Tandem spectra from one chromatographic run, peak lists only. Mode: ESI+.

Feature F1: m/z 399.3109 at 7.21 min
117.1096;5
137.0642;5
163.0117;7
236.9238;5
239.0176;5
252.9214;7
261.9320;6
275.8725;6
295.2018;5
317.1977;5
319.2152;6
321.2263;6
330.3801;6
335.8795;7
339.2269;14
344.1842;6
353.3681;5
399.3117;100

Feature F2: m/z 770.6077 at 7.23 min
133.0836;9
164.0093;9
184.0737;100
185.0842;8
186.0823;9
285.1552;8
458.8640;8
556.2901;8
569.7910;10
598.7189;8
603.2710;12
641.2648;10
644.7318;9
662.3398;14
674.8547;11
709.3127;8
709.5142;9
770.6039;9

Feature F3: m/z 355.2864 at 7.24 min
122.1045;35
152.9497;29
173.0380;30
194.9130;29
205.1203;26
217.0111;29
224.9035;27
258.8849;29
260.8926;31
267.1629;27
268.8701;29
279.8967;31
288.9001;32
289.2192;26
294.9025;49
296.3294;26
312.1609;26
355.2846;100

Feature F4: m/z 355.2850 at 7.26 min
121.0976;35
194.9124;65
220.9427;34
240.9167;30
246.8872;52
248.9428;31
249.9046;32
251.0934;36
256.9793;38
258.8731;35
275.1227;37
279.1581;34
294.9059;53
303.9663;40
312.9191;33
314.8919;41
341.2332;31
355.2845;100

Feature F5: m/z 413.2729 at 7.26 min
104.1068;29
162.9416;33
163.0171;35
181.0329;48
184.0757;50
198.9677;29
211.9485;37
302.8951;28
312.9138;28
318.8610;29
328.1844;36
337.2090;100
339.2508;30
346.2327;42
352.8722;50
358.9869;29
368.8941;28
370.8878;100

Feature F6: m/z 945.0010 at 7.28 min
104.1048;67
644.0547;42
683.6828;38
720.3536;59
756.5366;36
767.1712;49
782.7668;39
793.6285;41
794.7053;60
807.1695;100
808.5640;34
808.6289;46
810.7979;72
840.5826;54
842.6348;33
890.8683;48
941.6295;52
944.9966;33

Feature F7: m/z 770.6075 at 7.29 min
120.9658;8
124.9997;6
164.0045;7
184.0739;100
185.0807;14
363.9398;6
510.3948;7
551.5032;6
557.0602;6
587.5325;9
587.7737;7
607.2761;9
608.2426;10
624.8013;7
707.5065;7
767.5626;6
768.5844;7
770.6187;9

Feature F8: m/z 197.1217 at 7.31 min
99.0465;29
107.0802;23
113.9693;22
118.9496;22
133.9783;27
134.9419;37
138.0562;23
138.9521;26
140.9603;52
149.0904;32
152.1508;28
153.9629;25
156.9616;53
158.9730;28
166.9560;24
174.9766;100
176.9816;36
194.9986;25

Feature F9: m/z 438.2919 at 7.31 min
177.1037;29
226.9886;37
240.9321;28
298.9491;29
312.9173;28
319.1974;37
322.2233;30
334.9428;27
337.2120;52
356.9235;27
379.8704;29
382.2518;28
393.2361;35
396.8277;28
398.1966;31
418.9401;43
419.2538;28
438.2895;100

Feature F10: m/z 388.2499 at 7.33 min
148.1121;38
149.0241;54
149.0968;29
167.1072;28
176.1139;34
233.9069;31
276.1217;79
286.8987;32
294.9093;34
295.2033;32
299.8996;31
316.8514;27
322.8344;29
341.1817;28
354.9036;29
361.2794;28
366.8996;42
388.2455;100

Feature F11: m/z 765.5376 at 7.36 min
129.1029;13
146.9813;14
164.0118;12
184.0742;53
186.0819;17
188.0854;14
266.0223;13
326.1182;14
473.3259;13
485.2332;13
505.3447;14
605.5608;12
627.5702;13
631.7451;14
676.4998;12
700.3781;13
707.5221;12
765.5421;100

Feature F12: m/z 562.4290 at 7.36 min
104.1084;100
105.1122;17
123.0807;13
179.1090;13
184.0761;27
185.0896;21
186.0819;20
251.1867;13
258.0875;14
272.9055;14
274.8883;15
294.9230;15
302.2235;13
431.8036;12
451.4931;14
479.3417;12
543.4009;14
562.4278;41

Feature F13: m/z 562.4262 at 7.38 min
104.1068;100
110.1060;41
125.0002;50
184.0738;45
234.9155;25
356.3710;25
362.8623;26
395.3464;27
396.4868;27
430.8199;33
441.3049;26
444.2321;24
446.8408;25
451.4959;33
476.8787;30
489.4905;27
560.4123;30
562.4253;67

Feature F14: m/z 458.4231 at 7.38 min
98.0973;22
114.0968;20
116.1103;25
154.1259;21
156.1395;49
174.1499;100
192.1597;26
258.9163;21
292.8976;21
321.2202;19
325.3124;67
337.2053;20
339.2264;19
341.2515;23
343.1917;19
355.2224;19
363.3857;21
458.4262;68

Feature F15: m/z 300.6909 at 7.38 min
105.1123;65
109.0643;79
137.1318;72
139.0307;87
158.0344;64
192.9668;80
194.9098;62
201.1266;66
212.9184;100
215.9107;84
221.1493;75
224.9185;93
242.9163;64
248.9408;72
260.9202;91
277.8959;73
279.9700;65
291.1517;64

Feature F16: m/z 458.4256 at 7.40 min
114.0926;15
115.0981;16
116.1106;19
121.0797;16
156.1456;28
174.1492;100
176.0723;16
210.9707;16
258.0363;18
293.1757;23
295.0392;22
325.3170;39
331.2235;18
339.2250;15
342.1976;16
385.8282;17
396.8634;17
446.2815;17

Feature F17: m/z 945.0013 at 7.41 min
227.1746;30
358.0976;37
551.2976;51
555.2954;52
611.4716;34
649.8051;38
672.7212;34
685.7815;44
717.2162;51
742.5555;31
769.7200;33
792.3563;52
794.1107;31
810.5372;43
818.7907;47
896.8720;35
942.9299;36
945.0001;100

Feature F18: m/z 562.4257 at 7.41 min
104.1088;62
125.0001;63
150.0737;64
235.1290;62
301.2072;59
368.8769;78
386.8687;64
389.8887;59
433.2522;59
442.4898;66
451.4846;60
451.9964;67
454.8484;60
498.4918;62
501.3398;64
502.3339;66
560.4426;77
562.4324;100

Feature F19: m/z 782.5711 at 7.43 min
53.0491;6
104.1108;5
146.9862;6
184.0739;100
185.0804;6
364.3158;6
389.3084;8
469.3293;6
488.8523;6
511.3170;5
511.8571;5
536.7963;8
599.5029;7
604.5621;6
667.2865;6
723.4957;10
724.5033;20
782.5777;21

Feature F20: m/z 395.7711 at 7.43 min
135.1117;24
149.0175;25
240.9383;25
267.1656;79
285.1754;100
303.1848;96
303.2179;24
307.1856;32
314.2107;24
314.8742;24
325.0696;29
331.2126;30
331.9229;24
336.9198;34
338.8807;26
351.3507;29
372.9304;32
393.2302;29

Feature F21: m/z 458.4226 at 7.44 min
156.1399;25
174.1501;100
214.9579;20
216.9563;16
267.1726;17
299.0334;21
325.3194;61
362.4265;16
399.0848;61
400.0871;23
401.0812;26
409.2853;16
413.1596;16
417.0908;47
418.0953;30
419.0938;32
433.1269;15
450.1831;17

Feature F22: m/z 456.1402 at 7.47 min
156.1351;32
174.1469;100
180.9569;30
244.0933;32
285.1720;32
328.8770;36
331.2162;35
333.9529;34
334.8809;31
342.9079;35
371.9718;32
399.0844;52
403.1003;29
417.0793;42
417.1456;32
418.0973;72
419.0817;49
445.2856;29

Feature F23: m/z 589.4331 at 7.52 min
212.1079;6
254.1445;5
292.9031;5
349.0826;8
374.9255;5
417.7312;5
439.1920;5
473.1701;5
480.4883;5
480.7588;4
515.9401;5
517.9084;5
525.1849;5
532.3743;5
543.1968;4
549.2108;4
550.2280;4
589.4337;100

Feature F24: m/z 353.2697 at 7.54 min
93.0708;50
111.0792;54
137.0409;52
140.1594;45
163.9914;46
192.1438;42
197.0522;40
212.9319;53
216.9173;43
243.0683;48
243.8695;44
264.2659;51
285.1048;47
295.1966;43
302.8813;47
311.1841;46
312.9148;100
313.2149;43

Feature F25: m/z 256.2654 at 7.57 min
102.0961;35
104.9492;26
116.1060;38
119.0017;26
133.0653;28
137.0968;33
140.9120;28
154.8953;34
215.0250;37
216.9319;30
218.9301;34
221.9377;28
230.9426;30
234.9411;58
235.9363;32
239.9477;33
252.9480;38
256.2690;100

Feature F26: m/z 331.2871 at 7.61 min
95.0860;100
95.1093;38
96.0881;29
109.1032;43
123.1199;48
131.0045;56
131.0550;32
134.9290;29
135.1219;41
137.1411;29
189.0912;41
231.0969;55
291.1754;30
293.1797;45
294.1818;29
295.1924;40
313.2025;67
329.2075;49

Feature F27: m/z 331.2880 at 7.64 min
95.0865;100
97.1052;24
103.0778;19
107.0839;16
109.1021;92
111.1191;21
114.9572;20
149.0054;22
151.0090;19
167.1052;17
179.1836;18
226.2546;18
232.9491;17
295.1943;17
296.2004;20
313.0828;17
313.2041;25
319.3005;17

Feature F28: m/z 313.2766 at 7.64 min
95.0860;55
107.9924;46
127.9883;51
135.0394;46
144.9280;52
145.0023;59
147.0489;46
161.0105;59
161.0973;100
162.1008;45
184.9435;41
196.9767;59
214.9287;47
257.1452;50
269.1476;48
274.9016;59
295.1110;55
296.9189;58

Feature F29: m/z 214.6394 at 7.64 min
97.9897;16
98.9766;22
99.9637;19
109.1017;20
112.9928;19
131.0026;100
133.0079;15
144.0549;21
149.0137;42
150.0152;14
167.0236;47
180.9060;18
185.0463;17
187.1504;16
188.1154;14
190.0447;19
200.0978;20
202.1864;20

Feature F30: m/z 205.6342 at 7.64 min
91.0524;9
95.0857;15
97.1032;11
98.9779;40
103.0253;11
108.0317;10
109.0999;13
112.9907;29
116.9869;9
119.0223;9
125.9866;10
130.0453;15
131.0025;100
149.0124;55
153.0013;9
167.0198;15
174.1314;10
179.1196;9

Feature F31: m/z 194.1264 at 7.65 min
93.0708;21
97.9897;22
98.9753;29
112.9926;27
120.0897;38
131.0038;100
133.0331;25
149.0102;25
152.1091;24
162.1160;3
163.1540;18
170.9630;28
172.9752;31
173.9371;29

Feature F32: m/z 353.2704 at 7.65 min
131.0021;100
134.9977;40
149.0135;43
149.1317;28
157.0352;23
214.0193;24
222.9212;23
250.0305;21
258.8842;23
296.2003;65
309.9216;22
313.2066;68
314.2160;40
315.2169;34
317.1920;38
331.1076;25
331.2205;69
335.2109;56

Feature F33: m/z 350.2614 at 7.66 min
88.0169;16
96.0900;17
103.0212;16
112.0286;75
131.0045;73
149.0148;21
203.1313;15
223.0510;89
231.1438;100
295.1952;50
296.2016;16
299.1935;19
313.2073;65
313.2765;16
314.2085;35
331.2202;77
332.2231;18
350.2625;21

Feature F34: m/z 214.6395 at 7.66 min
100.9911;33
101.9494;42
112.9899;41
116.0052;37
117.0708;40
131.0003;100
132.0039;37
145.9577;39
149.0136;85
154.9548;40
158.9295;34
169.0169;38
172.9647;40
180.0985;41
183.9488;48
198.1208;42
199.0014;31
203.9419;32

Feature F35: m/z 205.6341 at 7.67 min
91.0619;38
95.0938;57
98.9746;45
100.9891;46
112.9928;83
124.9957;29
125.9878;62
131.0018;100
135.0076;34
135.1186;33
149.0139;67
149.1220;40
150.0201;31
155.0440;31
160.9247;33
165.9315;54
182.0589;44
197.0466;33

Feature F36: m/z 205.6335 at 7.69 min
84.1140;41
99.9796;47
100.9911;52
109.1038;55
116.9331;26
116.9718;52
123.1204;30
125.9900;74
131.0003;100
132.0045;44
134.0911;55
150.0177;42
162.9736;44
167.0306;64
185.0517;64
185.1438;30
192.9585;51
199.0379;47

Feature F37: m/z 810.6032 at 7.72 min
146.9828;7
184.0748;100
185.0807;24
207.9995;13
217.1108;7
418.8668;7
478.3313;8
557.3232;7
564.3456;7
625.5188;9
692.7986;7
743.3964;7
749.5046;17
749.6005;7
750.5176;11
754.3813;10
807.5826;15
808.5856;20

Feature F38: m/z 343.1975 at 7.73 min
105.0006;12
128.9931;11
133.1028;11
137.0595;11
165.0228;17
166.0303;15
171.1192;15
179.0387;18
179.0744;14
183.0344;21
192.0804;11
193.0529;15
197.0493;13
219.0724;11
243.0683;21
244.0746;11
263.0916;16
343.1990;100

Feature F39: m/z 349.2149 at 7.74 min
121.1081;75
131.0846;65
132.0868;83
134.9452;81
135.0122;68
135.0354;71
179.0397;78
193.1161;75
207.1146;93
225.0737;84
241.9371;94
247.1061;65
263.1348;72
292.8997;74
302.8916;91
311.1877;64
339.2252;96
343.1932;100

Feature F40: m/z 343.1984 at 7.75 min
105.0029;12
105.0715;8
110.9814;9
119.0885;14
135.1194;15
150.0031;9
165.0235;10
168.0790;8
169.0269;9
179.0464;11
183.0385;9
189.0491;10
193.0566;10
213.0800;13
233.0858;16
245.0924;10
271.0938;8
343.1978;100

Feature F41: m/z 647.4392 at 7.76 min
104.1088;6
171.0801;5
258.0204;6
306.9611;5
307.1006;5
343.1982;100
344.2035;13
345.1983;5
346.3438;5
361.2086;29
362.2149;5
363.2074;5
373.1780;6
410.2159;5
427.7356;5
443.7121;7
494.2441;5
503.2844;5

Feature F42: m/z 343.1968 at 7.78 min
110.9765;45
132.0914;48
136.9314;42
137.0269;50
153.0186;52
159.0769;41
166.0341;50
184.9678;53
188.9270;42
207.0659;56
211.0339;44
229.0682;43
235.9323;51
290.1711;42
292.9065;41
320.8137;41
339.1775;41
343.1945;100

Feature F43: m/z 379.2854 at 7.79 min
105.0062;39
137.0572;43
187.0088;45
247.1155;44
254.8748;46
264.9036;41
281.1811;83
288.8944;46
289.0906;38
294.9000;52
296.2917;35
314.9116;55
316.9081;45
319.1943;52
329.8864;53
337.2060;100
350.3480;40
359.2585;37

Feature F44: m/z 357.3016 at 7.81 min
93.0746;30
119.0299;44
144.0095;39
147.1189;46
179.0770;38
201.0871;39
215.9189;34
222.9142;30
225.0767;37
227.0486;32
242.9194;35
265.2114;31
283.1658;33
286.1172;33
319.1967;94
333.8947;32
337.2114;100
340.2266;34

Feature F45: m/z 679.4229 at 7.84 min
135.0030;5
184.0757;8
185.0788;4
283.1457;5
321.2095;5
367.2427;4
376.0940;5
385.1131;5
497.7678;5
527.2026;5
534.7648;5
541.3755;6
548.5860;5
558.8041;4
592.2840;4
595.3053;4
677.4633;5
679.4226;100

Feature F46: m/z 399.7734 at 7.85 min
135.0747;23
181.1202;22
197.0801;23
258.7273;26
266.0970;24
271.1527;22
295.1983;37
312.8645;23
313.2115;37
314.2157;32
321.2144;61
322.6878;23
331.2142;56
337.2034;31
339.2228;100
357.1483;28
357.2377;29
366.1490;26

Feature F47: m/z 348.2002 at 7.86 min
97.9661;20
219.1767;100
220.1804;52
227.1266;19
268.8864;19
272.9877;20
289.1922;23
290.8834;23
293.1825;20
303.1203;19
303.9038;23
320.9047;21
323.1885;18
326.2188;17
331.6583;24
334.1965;17
335.1624;44
339.1408;17

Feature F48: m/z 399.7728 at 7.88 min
153.0514;24
169.0894;23
181.0345;24
198.9817;24
262.9197;22
290.0796;22
295.1930;40
313.2082;26
321.2119;54
331.0279;22
331.2187;55
331.3213;22
339.2236;100
340.2231;24
352.8557;22
357.2309;37
369.3893;26
389.2955;23

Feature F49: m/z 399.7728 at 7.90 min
203.1441;15
215.0454;15
218.9209;17
295.1972;18
313.2113;26
314.2213;27
317.2006;17
321.2116;19
322.2101;16
331.2198;21
337.2108;19
339.2248;100
340.2165;24
340.9060;17
352.3661;16
357.2379;26
358.8813;15
383.3420;16

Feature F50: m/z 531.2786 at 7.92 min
91.0581;11
115.0405;10
119.0860;100
120.0875;20
159.1196;10
166.0264;11
177.0004;10
181.1014;11
193.0995;10
199.1530;10
263.1283;17
279.0583;12
311.1490;10
339.2325;10
395.9837;10
402.8526;11
454.9418;10
478.3375;10

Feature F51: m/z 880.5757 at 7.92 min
337.2194;4
417.2716;4
496.8669;4
527.7786;4
540.2046;4
553.2597;100
554.2613;41
554.3562;5
555.2706;13
555.3751;4
569.2408;8
572.2496;4
584.4203;4
748.9631;5
769.5985;4
782.8336;4
792.7596;5
809.5856;4

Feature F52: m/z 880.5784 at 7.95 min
96.9915;24
104.1068;33
233.1587;29
429.9074;36
541.2690;25
553.2587;100
554.2548;32
555.2799;49
557.0789;27
569.2318;41
571.2693;27
592.3615;27
626.5236;25
655.4637;24
660.7325;27
722.7271;32
723.5095;28
758.6783;28

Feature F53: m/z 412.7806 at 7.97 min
131.0755;15
161.9665;17
240.0278;16
264.0136;16
307.2296;17
309.7043;17
319.1978;25
320.1973;18
331.2278;28
337.2112;100
338.2049;26
345.2102;17
354.8753;24
357.2357;19
363.2261;16
367.1817;16
370.8710;21
388.8993;15

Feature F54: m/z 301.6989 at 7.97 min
112.9940;86
125.0024;52
148.0715;77
168.9382;63
184.0746;100
220.9160;47
221.0427;46
226.9040;53
238.9499;51
246.9998;60
255.0019;52
256.8931;44
266.9027;57
279.9200;44
282.2723;71
283.1893;71
288.8876;54
300.1857;71

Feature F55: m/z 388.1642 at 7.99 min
133.1055;47
139.9874;34
145.0167;36
147.1205;100
161.1333;65
189.1639;56
237.2271;35
243.2110;34
295.1955;39
295.2272;35
301.7013;35
313.2079;35
329.2596;34
331.9338;34
365.1491;41
366.1528;41
368.6767;42
386.2896;35

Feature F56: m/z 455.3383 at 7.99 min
98.9772;60
147.1194;100
149.1268;80
163.0168;69
189.0200;60
213.9844;76
224.9125;67
236.0393;67
295.2037;63
299.1797;62
300.9413;64
313.2145;79
322.8773;69
326.9165;69
365.2394;72
385.1678;73
412.6783;71
455.3443;62

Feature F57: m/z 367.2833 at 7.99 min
105.0695;85
109.1017;40
116.0524;47
132.0982;39
147.1178;100
149.1317;50
162.0475;27
164.9383;50
180.9087;45
186.0878;36
236.2503;46
251.0164;50
260.9923;29
288.0493;33
300.9033;43
327.1145;25
363.1277;36
365.2166;26

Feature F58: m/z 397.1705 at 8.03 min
146.9837;14
147.1177;100
161.1330;21
253.9859;15
262.9258;19
263.1799;17
300.1408;14
313.2117;14
325.1378;13
333.2658;17
339.2268;32
339.2948;14
343.1996;21
357.2320;25
365.1494;13
365.6593;16
374.1616;13
390.9308;13

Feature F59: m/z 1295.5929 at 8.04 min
521.5243;14
611.4272;14
638.2847;16
657.3094;25
659.0148;17
659.2926;100
660.3004;26
661.1265;16
661.3301;26
675.2665;19
677.2764;15
759.6270;24
808.5609;15
849.5988;18
1083.1112;24
1166.0947;23
1198.4269;14
1277.1947;15

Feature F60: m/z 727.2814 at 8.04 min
97.0620;12
184.0717;20
307.3013;13
315.1316;14
334.0547;14
337.2747;35
339.2896;30
413.2646;25
436.1817;13
502.3204;13
511.1999;15
526.3302;13
587.5482;16
589.5616;31
659.2918;100
660.2960;45
723.5459;15
727.2762;18

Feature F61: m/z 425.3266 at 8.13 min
90.9802;33
125.0004;32
162.9532;30
215.9189;30
219.1949;25
258.0619;37
288.9248;26
321.2523;25
331.2209;42
337.2054;25
342.8673;30
343.1659;25
345.2105;100
349.1421;25
362.1992;29
363.2225;26
379.0548;25
425.3292;44

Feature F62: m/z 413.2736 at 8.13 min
103.0596;34
104.1047;34
124.9979;32
139.0096;43
142.1669;31
162.0273;32
203.0590;37
241.9835;37
319.2027;85
321.2109;55
337.2106;49
338.2085;32
339.2230;100
343.2323;31
344.1953;35
362.2901;33
370.8722;33
413.2704;84

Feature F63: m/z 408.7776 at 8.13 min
155.0291;71
224.9155;49
268.9778;60
292.9044;65
295.1998;89
313.2042;50
314.2107;48
321.2106;79
324.6822;52
331.2212;100
332.2130;83
339.2215;67
341.1191;48
346.2401;56
353.1735;55
371.1777;56
374.2129;51
406.2109;52

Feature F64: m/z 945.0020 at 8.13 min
204.0869;27
291.0803;25
357.2244;26
553.2626;100
554.2644;36
555.3141;25
572.3687;27
625.5255;27
719.6486;23
791.6057;33
807.5483;25
808.5775;62
828.7524;29
838.7974;24
839.4315;23
887.4204;32
908.9396;23
941.0057;24

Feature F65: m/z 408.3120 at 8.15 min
135.0053;21
136.0734;40
164.1076;28
178.1198;22
179.1396;25
192.1381;31
221.1695;31
250.1832;100
266.1728;32
295.2025;33
301.7497;22
313.2054;45
316.2495;20
331.2172;48
333.2501;22
338.2069;22
341.2147;21
370.8825;24

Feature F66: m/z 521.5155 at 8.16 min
133.0836;78
190.1243;82
247.9515;71
283.1189;90
305.2480;71
329.2091;84
331.2106;77
358.2595;89
390.7694;89
392.7745;74
394.7649;75
442.4898;100
459.1539;78
481.3524;82
489.4966;84
490.3362;78
504.3564;82
516.5143;88

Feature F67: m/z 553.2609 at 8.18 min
113.0998;11
145.1233;15
257.2494;39
259.0988;10
275.2614;10
294.7282;11
295.1986;35
301.2162;71
313.2080;97
314.2141;12
314.8566;11
331.2164;52
332.2322;11
339.9953;9
343.1974;12
349.2202;16
419.1884;30
553.2593;100

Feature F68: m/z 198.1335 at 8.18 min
95.0899;100
114.0925;42
120.0199;46
128.1099;49
138.9520;71
140.9616;51
144.1385;35
155.0687;37
156.9660;40
172.1151;42
174.9713;66
176.9803;42
180.9435;34

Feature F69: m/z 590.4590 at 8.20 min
104.1072;88
105.1144;22
179.1170;10
184.0760;16
195.1243;10
211.0917;12
236.0026;12
256.8995;11
264.2808;14
295.1984;40
296.1957;12
313.2054;57
315.1921;10
331.2187;41
344.7456;11
410.7521;11
453.8049;11
590.4598;100

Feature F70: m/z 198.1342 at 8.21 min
97.9917;28
98.0074;35
114.0925;30
128.1121;43
138.9523;43
140.9562;35
150.9552;29
152.9546;20
156.9655;100
157.1724;16
158.9736;43
174.9740;46
176.1066;42
176.9772;33
182.0911;28

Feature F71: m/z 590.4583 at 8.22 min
104.1080;91
105.1120;18
123.1204;21
135.0099;22
184.0754;54
233.0493;18
281.1066;19
293.0496;18
302.0505;20
313.2061;22
331.2126;18
340.1274;16
451.1759;17
463.8054;19
474.1316;19
504.3456;20
508.3152;19
590.4592;100

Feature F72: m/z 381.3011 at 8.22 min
112.0272;52
131.0071;37
139.0331;35
181.0827;53
196.1424;37
243.0838;41
249.0841;41
253.2981;39
279.2145;34
286.3158;37
295.1994;61
302.8847;39
313.2062;64
314.2177;36
322.0554;35
331.2165;100
336.2042;31
341.2258;43

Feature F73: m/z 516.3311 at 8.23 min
138.0553;44
161.0181;47
167.0408;64
174.9544;49
183.0726;49
193.0829;51
197.0857;48
236.2384;54
248.1292;100
266.1359;46
296.8709;55
323.2028;56
364.7185;49
402.8446;48
404.2074;78
454.6914;44
474.3266;60
514.3546;45

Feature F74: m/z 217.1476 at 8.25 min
98.9744;29
100.9871;16
112.9904;23
131.0035;100
147.1116;2
149.0126;36
156.9654;10
198.0451;14
200.1147;11

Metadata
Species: Homo sapiens
Instrument: maXis
Preparation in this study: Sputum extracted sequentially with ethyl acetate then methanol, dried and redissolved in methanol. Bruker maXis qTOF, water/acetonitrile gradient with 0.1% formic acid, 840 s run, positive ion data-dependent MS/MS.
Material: sputum
Method: Bruker maXis qTOF, positive mode, LC-MS/MS
Extract: ethyl acetate then methanol
Clinical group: cystic fibrosis
Study: CF Sputum Samples Exacerbation Longitudinal
